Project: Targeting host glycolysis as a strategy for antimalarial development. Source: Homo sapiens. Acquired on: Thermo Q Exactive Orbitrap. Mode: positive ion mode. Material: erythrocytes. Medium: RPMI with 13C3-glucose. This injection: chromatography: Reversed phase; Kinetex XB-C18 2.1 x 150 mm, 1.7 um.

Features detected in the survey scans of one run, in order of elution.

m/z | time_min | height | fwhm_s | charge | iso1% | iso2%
109.077 | 2.25 | 9.3e4 | 8 | - | - | -
155.975 | 2.25 | 8.6e4 | 17 | - | - | -
143.927 | 2.25 | 7.4e4 | 16 | - | - | -
140.082 | 2.25 | 7.2e4 | 3 | - | - | -
144.081 | 2.25 | 4.4e4 | 4 | - | - | -
208.981 | 2.26 | 1.3e5 | 30 | - | - | -
120.528 | 2.26 | 1.3e5 | 8 | - | - | -
221.949 | 2.26 | 9.1e4 | 5 | - | - | -
176.953 | 2.27 | 1.1e5 | 7 | - | - | -
171.077 | 2.27 | 9.7e4 | 9 | - | - | -
135.927 | 2.27 | 6.2e4 | 5 | - | - | -
117.070 | 2.28 | 6.5e4 | 12 | - | - | -
308.082 | 2.29 | 9.1e4 | 11 | - | - | -
179.017 | 2.29 | 8.4e4 | 4 | - | - | -
133.105 | 2.29 | 6.0e4 | 5 | - | - | -
132.115 | 2.30 | 9.0e4 | 10 | - | - | -
126.103 | 2.31 | 9.8e4 | 4 | - | - | -
171.102 | 2.31 | 9.4e4 | 13 | - | - | -
130.123 | 2.31 | 8.0e4 | 5 | - | - | -
124.076 | 2.31 | 7.0e4 | 4 | - | - | -
141.984 | 2.32 | 2.2e5 | 42 | - | - | -
72.938 | 2.32 | 8.6e4 | 11 | - | - | -
156.102 | 2.32 | 8.4e4 | 6 | - | - | -
164.079 | 2.32 | 6.6e4 | 15 | - | - | -
237.960 | 2.32 | 6.5e4 | 4 | - | - | -
259.206 | 2.36 | 7.6e4 | 3 | - | - | -
231.211 | 2.37 | 3.7e5 | 4 | - | - | -
459.172 | 2.37 | 3.3e5 | 4 | 1 | 48 | -
239.237 | 2.37 | 3.0e5 | 5 | - | - | -
229.216 | 2.37 | 2.6e5 | 6 | - | - | -
247.206 | 2.37 | 2.1e5 | 6 | - | - | -
207.159 | 2.37 | 2.1e5 | 5 | - | - | -
187.148 | 2.37 | 1.8e5 | 6 | - | - | -
105.071 | 2.37 | 1.6e5 | 7 | - | - | -
191.180 | 2.37 | 1.1e5 | 4 | - | - | -
67.055 | 2.37 | 9.0e4 | 11 | - | - | -
165.128 | 2.37 | 8.4e4 | 6 | - | - | -
349.055 | 2.37 | 7.2e4 | 20 | - | - | -
476.199 | 2.38 | 3.5e5 | 4 | - | - | -
175.148 | 2.38 | 3.4e5 | 6 | - | - | -
